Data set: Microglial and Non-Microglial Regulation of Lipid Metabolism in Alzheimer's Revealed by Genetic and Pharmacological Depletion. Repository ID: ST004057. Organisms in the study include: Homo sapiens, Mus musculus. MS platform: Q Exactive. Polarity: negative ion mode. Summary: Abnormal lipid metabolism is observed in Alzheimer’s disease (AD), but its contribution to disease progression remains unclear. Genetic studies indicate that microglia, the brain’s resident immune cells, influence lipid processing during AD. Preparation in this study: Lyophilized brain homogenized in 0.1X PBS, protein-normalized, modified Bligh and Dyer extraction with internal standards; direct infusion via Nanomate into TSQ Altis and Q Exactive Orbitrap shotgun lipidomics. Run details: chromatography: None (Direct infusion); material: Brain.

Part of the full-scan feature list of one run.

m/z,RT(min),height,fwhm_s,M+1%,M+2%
682.587,1.04,1.8e5,7,-,-
654.944,1.04,1.8e5,5,-,-
870.924,1.04,1.8e5,9,-,-
863.608,1.04,1.7e5,9,-,-
787.526,1.04,1.6e5,18,-,-
554.950,1.04,1.4e5,7,-,-
621.008,1.04,1.4e5,5,-,-
749.528,1.04,1.4e5,7,-,-
886.919,1.04,1.3e5,6,-,-
752.496,1.04,1.3e5,9,52,-
631.091,1.04,1.2e5,7,-,-
819.527,1.04,1.1e5,8,-,-
800.495,1.04,1.1e5,6,-,-
866.541,1.04,1.0e5,12,68,-
810.978,1.04,9.9e4,12,-,-
537.477,1.04,9.7e4,8,-,-
952.928,1.04,9.5e4,6,-,-
826.931,1.04,8.2e4,9,-,-
790.535,1.07,2.8e6,2,52,-
766.535,1.07,1.6e6,2,47,-
774.540,1.07,1.4e6,2,-,-
746.509,1.07,8.2e5,2,-,-
750.540,1.07,7.1e5,2,-,-
762.503,1.07,7.0e5,9,50,-
726.540,1.07,3.8e5,9,46,-
748.523,1.07,2.9e5,2,-,-
778.571,1.07,2.0e5,7,-,-
720.936,1.07,1.6e5,9,-,-
754.571,1.07,1.3e5,8,-,-
860.589,1.07,1.3e5,9,-,-
744.431,1.13,1.1e5,7,-,-
826.487,1.19,1.1e5,7,-,-
749.529,1.19,1.1e5,3,-,-
892.482,1.19,9.5e4,7,-,-
806.566,1.19,9.0e4,4,-,-
767.561,1.19,3.1e5,3,-,-
803.515,1.19,2.5e5,3,-,-
798.555,1.19,1.7e5,3,-,-
787.526,1.19,1.4e5,9,-,-
854.496,1.19,8.4e4,7,-,-
790.535,1.26,2.6e6,3,-,-
766.535,1.26,1.5e6,3,-,-
762.504,1.26,6.8e5,3,-,-
744.551,1.26,2.5e5,3,-,-
776.553,1.26,1.7e5,3,-,-
778.571,1.26,1.7e5,3,-,-
727.543,1.26,1.6e5,3,-,-
729.559,1.26,1.5e5,4,-,-
776.548,1.32,1.1e5,14,-,-
500.959,1.36,3.5e5,5,-,-
798.480,1.36,3.1e5,12,55,-
837.637,1.36,1.9e5,6,-,-
800.495,1.36,1.6e5,6,43,-
799.559,1.36,1.4e5,5,-,-
766.392,1.36,1.3e5,35,-,-
876.618,1.36,1.2e5,16,-,-
830.542,1.36,1.2e5,13,-,-
661.531,1.36,1.0e5,23,-,-
838.626,1.36,9.3e4,16,-,-
844.939,1.36,8.9e4,7,-,-
849.030,1.36,8.8e4,12,-,-
880.606,1.36,8.6e4,6,-,-
815.070,1.36,8.4e4,24,-,-
769.498,1.36,8.3e4,2,-,-
794.542,1.37,5.2e6,23,-,-
722.449,1.37,1.6e6,12,40,25
774.540,1.37,1.5e6,24,51,-
822.574,1.37,1.3e6,12,54,-
826.511,1.37,1.1e6,12,49,34
710.429,1.37,8.8e5,24,40,9
802.511,1.37,8.6e5,12,51,30
797.543,1.37,7.8e5,12,-,-
766.566,1.37,7.0e5,23,-,-
796.557,1.37,6.6e5,12,54,-
767.538,1.37,5.9e5,6,-,-
862.604,1.37,3.9e5,5,-,-
904.613,1.37,3.6e5,12,-,-
845.561,1.37,3.4e5,11,-,-
782.485,1.37,2.6e5,12,56,34
821.562,1.37,2.5e5,12,-,-
811.520,1.37,2.4e5,5,-,-
852.500,1.37,2.4e5,13,49,-
766.512,1.37,2.4e5,5,39,-
657.519,1.37,2.2e5,5,-,-
764.517,1.37,2.2e5,8,74,-
839.558,1.37,2.1e5,5,-,-
762.518,1.37,2.0e5,12,33,-
779.558,1.37,1.9e5,26,56,37
744.431,1.37,1.9e5,5,-,-
748.521,1.37,1.9e5,11,-,-
821.541,1.37,1.9e5,11,-,-
695.473,1.37,1.8e5,23,-,-
784.500,1.37,1.7e5,12,-,-
808.500,1.37,1.7e5,5,-,-
752.496,1.37,1.6e5,5,-,-
679.503,1.37,1.6e5,5,43,-
842.522,1.37,1.5e5,15,-,-
781.530,1.37,1.5e5,5,-,-
860.589,1.37,1.5e5,5,55,-
830.518,1.37,1.4e5,5,-,-
863.634,1.37,1.4e5,26,-,-
530.298,1.37,1.4e5,7,-,-
793.595,1.37,1.4e5,5,-,-
848.492,1.37,1.3e5,7,65,-
544.314,1.37,1.3e5,12,-,-
852.934,1.37,1.3e5,5,-,-
812.513,1.37,1.3e5,12,-,-
806.565,1.37,1.2e5,19,-,-
717.523,1.37,1.2e5,6,-,-
659.943,1.37,1.2e5,7,-,-
657.125,1.37,1.1e5,23,-,-
528.306,1.37,1.1e5,5,-,-
736.390,1.37,1.1e5,5,-,-
756.587,1.37,1.1e5,9,-,-
858.618,1.37,1.0e5,11,-,-
792.932,1.37,1.0e5,5,-,-
818.542,1.37,9.3e4,29,-,-
642.941,1.37,9.1e4,6,-,-
599.525,1.37,8.8e4,23,-,-
736.967,1.37,8.4e4,25,-,-
611.083,1.37,8.2e4,4,-,-
728.556,1.38,3.0e5,7,-,-
818.523,1.38,1.9e5,24,-,-
824.494,1.38,1.7e5,12,61,-
763.548,1.38,1.4e5,8,69,-
795.566,1.38,9.1e4,18,-,-
808.583,1.38,8.4e4,10,-,-
817.574,1.38,8.3e4,37,-,-
767.561,1.40,3.9e5,23,-,-
798.554,1.40,2.1e5,14,-,-
846.553,1.40,1.9e5,17,58,-
869.561,1.40,1.8e5,23,-,-
829.512,1.40,1.5e5,12,-,-
833.606,1.40,1.4e5,23,-,-
882.525,1.40,1.3e5,8,-,-
683.590,1.40,1.3e5,5,-,-
936.915,1.40,1.3e5,5,-,-
775.930,1.40,8.7e4,4,-,-
855.933,1.40,8.6e4,5,-,-
652.973,1.40,8.3e4,12,-,-
820.620,1.40,8.0e4,9,-,-
764.533,1.40,1.7e5,12,-,-
693.082,1.40,1.4e5,12,-,-
792.525,1.40,1.4e5,5,-,-
854.496,1.40,1.2e5,31,-,-
743.538,1.40,1.2e5,25,-,-
700.016,1.40,9.8e4,12,-,-
603.473,1.40,8.7e4,14,-,-
571.494,1.40,8.6e4,27,-,-
834.572,1.40,8.4e4,4,-,-
866.652,1.46,1.1e5,12,-,-
577.448,1.46,1.1e5,12,-,-
798.960,1.46,9.0e4,13,-,-
750.982,1.46,8.3e4,17,-,-
775.930,1.52,9.6e4,7,-,-
892.927,1.52,8.4e4,4,-,-
630.491,1.52,8.0e4,28,-,-
780.514,1.53,2.0e5,6,-,-
787.526,1.53,1.8e5,16,-,-
826.487,1.53,1.4e5,4,-,-
892.482,1.53,1.3e5,20,-,-
790.534,1.54,3.3e6,17,-,-
748.522,1.54,3.4e5,6,-,-
778.571,1.54,2.2e5,15,65,-
776.555,1.54,2.1e5,4,-,-
738.503,1.54,2.0e5,16,40,-
727.543,1.54,1.9e5,7,-,-
745.554,1.54,1.5e5,26,-,-
500.275,1.54,1.1e5,16,-,-
742.936,1.59,1.3e5,28,-,-
835.015,1.59,1.0e5,27,-,-
976.924,1.59,9.4e4,17,-,-
750.921,1.59,8.9e4,30,-,-
763.522,1.59,8.9e4,3,-,-
849.030,1.59,8.6e4,4,-,-
736.947,1.59,8.2e4,10,-,-
710.037,1.59,8.2e4,16,-,-
776.545,1.61,9.9e4,4,-,-
824.569,1.62,4.2e5,7,-,-
825.927,1.62,9.6e4,3,-,-
832.510,1.62,8.4e4,34,-,-
918.924,1.63,1.0e5,5,-,-
785.504,1.65,9.3e4,34,-,-
908.636,1.65,8.7e4,18,-,-
526.954,1.66,8.6e4,15,-,-
866.651,1.67,1.0e5,8,-,-
631.029,1.67,8.4e4,23,-,-
814.548,1.67,1.1e5,25,-,-
842.926,1.69,8.1e4,6,-,-
552.955,1.71,8.4e4,6,-,-
804.506,1.75,2.5e5,4,-,-
595.133,1.75,8.5e4,13,-,-
736.947,1.75,8.4e4,5,-,-
819.002,1.75,8.2e4,4,-,-
798.480,1.76,3.0e5,4,-,-
693.021,1.76,9.0e4,4,-,-
776.545,1.76,8.7e4,6,-,-
688.945,1.81,1.5e5,5,-,-
843.526,1.81,9.2e4,17,-,-
709.453,1.81,8.8e4,34,-,-
805.048,1.81,8.0e4,5,-,-
659.943,1.83,1.1e5,9,-,-
750.983,1.83,8.1e4,6,-,-
798.960,1.84,8.2e4,15,-,-
748.522,1.85,2.4e5,4,-,-
836.633,1.85,2.1e5,5,-,-
780.527,1.85,2.1e5,8,-,-
533.233,1.85,1.4e5,5,-,-
654.968,1.85,1.2e5,5,-,-
706.939,1.85,1.2e5,5,-,-
747.992,1.85,1.1e5,5,-,-
648.045,1.85,1.1e5,12,-,-
780.552,1.85,1.0e5,5,-,-
630.537,1.85,1.0e5,3,-,-
737.504,1.85,9.5e4,22,-,-
838.625,1.85,9.2e4,10,-,-
581.291,1.85,9.0e4,7,-,-
712.436,1.85,8.7e4,6,-,-
795.566,1.85,8.3e4,5,-,-
728.047,1.85,8.1e4,6,-,-
844.602,1.85,8.1e4,3,-,-
606.992,1.89,8.0e4,4,-,-
798.554,1.94,2.0e5,4,-,-
742.936,1.94,1.8e5,2,-,-
554.950,2.04,2.5e5,31,-,-
731.979,2.04,1.0e5,7,-,-
806.565,2.04,9.9e4,6,-,-
666.055,2.04,8.1e4,5,-,-
810.517,2.05,4.2e5,48,-,-
736.501,2.05,2.3e5,30,-,-
870.553,2.05,9.7e4,7,-,-
838.626,2.05,9.0e4,3,-,-
761.513,2.05,8.3e4,4,96,-
552.955,2.05,8.2e4,6,-,-
739.506,2.05,8.0e4,6,-,-
970.916,2.06,2.8e5,55,-,-
788.517,2.06,2.1e5,28,-,-
888.933,2.06,1.5e5,48,-,-
764.998,2.06,9.6e4,3,-,-
825.498,2.06,8.9e4,4,-,-
780.513,2.07,2.2e5,20,-,-
792.932,2.07,1.7e5,29,-,-
631.029,2.07,1.0e5,21,-,-
892.926,2.08,1.0e5,26,-,-
658.522,2.08,9.0e4,7,-,-
763.521,2.08,8.1e4,8,-,-
778.571,2.08,2.0e5,19,73,45
787.525,2.08,1.9e5,28,-,-
825.927,2.08,1.2e5,17,-,-
842.926,2.08,1.1e5,17,-,-
976.924,2.08,1.0e5,31,-,-
678.073,2.08,8.9e4,6,-,-
786.926,2.08,8.2e4,18,-,-
886.602,2.09,2.0e5,28,-,-
814.548,2.09,1.3e5,30,-,-
620.942,2.09,1.3e5,30,-,-
668.960,2.09,9.6e4,14,-,-
769.090,2.09,9.4e4,25,-,-
712.436,2.09,9.2e4,16,-,-
818.932,2.09,8.6e4,13,-,-
819.002,2.09,8.2e4,6,-,-
797.543,2.10,7.4e5,29,-,-
796.557,2.10,7.0e5,29,-,-
986.911,2.10,6.9e5,55,-,-
500.959,2.10,4.7e5,17,-,-
828.508,2.10,3.6e5,40,-,-
588.952,2.10,1.6e5,51,-,-
626.947,2.10,9.4e4,11,-,-
597.068,2.10,9.0e4,12,-,-
551.089,2.10,8.9e4,4,-,-
750.982,2.10,8.7e4,10,-,-
750.920,2.10,8.1e4,7,-,-
861.591,2.11,9.6e4,10,-,-
866.651,2.13,1.1e5,18,-,-
804.987,2.13,9.3e4,12,-,-
738.942,2.16,1.0e5,16,-,-
817.530,2.17,3.3e5,52,-,-
821.561,2.17,2.6e5,28,-,-
737.504,2.17,1.2e5,29,-,-
504.954,2.17,9.0e4,16,-,-
595.133,2.17,8.3e4,10,-,-
876.930,2.17,8.3e4,20,-,-
654.944,2.18,3.2e5,50,-,-
824.494,2.18,1.8e5,47,-,-
805.511,2.18,1.5e5,28,-,-
987.915,2.18,1.5e5,51,-,-
775.930,2.18,1.5e5,29,-,-
709.939,2.18,1.5e5,30,-,-
786.847,2.18,1.4e5,32,-,-
820.849,2.18,1.1e5,28,-,-
844.939,2.18,1.1e5,21,-,-
528.306,2.18,1.1e5,47,-,-
860.935,2.18,1.1e5,7,-,-
882.525,2.18,1.1e5,43,-,-
888.554,2.18,1.0e5,28,-,-
648.045,2.18,1.0e5,7,-,-
800.476,2.18,9.5e4,18,-,-
696.021,2.18,9.1e4,7,-,-
870.553,2.18,8.5e4,23,-,-
748.520,2.19,2.1e5,13,70,-
770.931,2.19,2.0e5,58,-,-
793.595,2.19,1.3e5,29,-,-
960.930,2.19,1.3e5,51,-,-
726.941,2.19,9.4e4,8,-,-
593.136,2.19,9.4e4,39,-,-
856.958,2.19,8.3e4,8,-,-
846.553,2.22,2.3e5,28,-,-
576.951,2.22,1.4e5,30,-,-
806.565,2.22,9.4e4,11,-,-
658.522,2.22,1.0e5,35,-,-
726.050,2.22,9.0e4,52,-,-
670.939,2.22,8.9e4,5,-,-
817.067,2.22,8.6e4,41,-,-
542.949,2.23,1.3e5,16,-,-
760.944,2.23,8.6e4,12,-,-
703.006,2.23,8.4e4,3,-,-
625.099,2.23,8.2e4,11,-,-
778.510,2.24,3.5e6,40,-,-
708.433,2.24,2.9e6,30,40,-
686.472,2.24,2.6e6,48,40,10
888.618,2.24,2.5e6,47,54,-
765.563,2.24,1.6e6,52,47,-
766.534,2.24,1.3e6,48,-,-
746.508,2.24,7.4e5,29,-,-
747.513,2.24,6.8e5,53,-,-
762.503,2.24,6.0e5,48,48,-
878.598,2.24,6.0e5,28,55,-
750.540,2.24,6.0e5,29,-,-
771.527,2.24,5.2e5,30,52,40
724.445,2.24,5.1e5,31,-,-
862.603,2.24,5.0e5,17,53,-
803.514,2.24,4.3e5,53,-,-
786.522,2.24,4.0e5,15,-,-
798.480,2.24,3.4e5,29,-,-
782.485,2.24,3.1e5,29,-,-
841.529,2.24,3.0e5,28,-,-
818.523,2.24,2.3e5,18,-,-
784.500,2.24,1.9e5,43,61,-
659.943,2.24,1.8e5,13,-,-
788.939,2.24,1.7e5,57,-,-
794.562,2.24,1.7e5,28,-,-
876.618,2.24,1.3e5,17,-,-
586.957,2.24,1.3e5,30,-,-
745.554,2.24,1.3e5,28,-,-
604.947,2.24,1.2e5,18,-,-
892.612,2.24,1.2e5,27,-,-
652.949,2.24,1.2e5,47,-,-
875.924,2.24,1.1e5,16,-,-
709.453,2.24,1.0e5,11,-,-
573.031,2.24,9.0e4,5,-,-
707.037,2.24,8.9e4,7,-,-
769.498,2.24,8.9e4,20,-,-
571.494,2.24,8.8e4,42,-,-
731.979,2.24,8.7e4,4,-,-
652.039,2.24,8.6e4,16,-,-
636.027,2.24,8.5e4,23,-,-
834.572,2.24,8.0e4,4,-,-
820.928,2.25,4.9e5,57,-,-
908.918,2.25,1.0e5,5,-,-
851.633,2.25,9.9e4,25,-,-
551.089,2.25,8.5e4,12,-,-
762.008,2.25,8.0e4,8,-,-
799.057,2.27,9.5e4,17,-,-
866.541,2.28,1.3e5,29,52,-
760.010,2.31,1.1e5,30,-,-
958.915,2.31,9.1e4,9,-,-
866.652,2.31,8.7e4,6,-,-
821.931,2.31,8.7e4,22,-,-
988.923,2.33,9.1e4,21,-,-
751.543,2.34,3.3e5,28,-,-
526.954,2.34,1.4e5,23,-,-
784.483,2.34,1.2e5,3,-,-
626.948,2.34,8.1e4,6,-,-
992.917,2.35,1.1e5,47,-,-
819.002,2.35,9.1e4,14,-,-
799.057,2.35,8.4e4,6,-,-
802.511,2.35,8.5e5,52,-,-
844.558,2.35,6.9e5,53,-,-
723.452,2.35,6.8e5,52,-,-
907.632,2.35,3.2e5,28,30,-
748.521,2.35,2.4e5,37,-,-
762.517,2.35,2.1e5,29,-,-
764.533,2.35,2.1e5,30,-,-
830.542,2.35,1.6e5,28,-,-
955.926,2.35,1.5e5,48,-,-
812.513,2.35,1.3e5,47,64,-
908.918,2.35,1.1e5,11,-,-
682.473,2.35,9.9e4,34,-,-
834.944,2.35,9.4e4,47,-,-
662.061,2.35,9.2e4,43,-,-
855.500,2.35,8.9e4,5,-,-
782.563,2.35,8.7e4,10,-,-
804.506,2.36,2.9e5,29,-,-
692.938,2.36,1.8e5,12,-,-
738.503,2.36,1.8e5,30,-,-
860.588,2.36,1.8e5,28,52,-
842.927,2.36,1.3e5,12,-,-
538.956,2.36,1.1e5,22,-,-
736.389,2.36,1.1e5,31,-,-
825.498,2.36,9.7e4,41,-,-
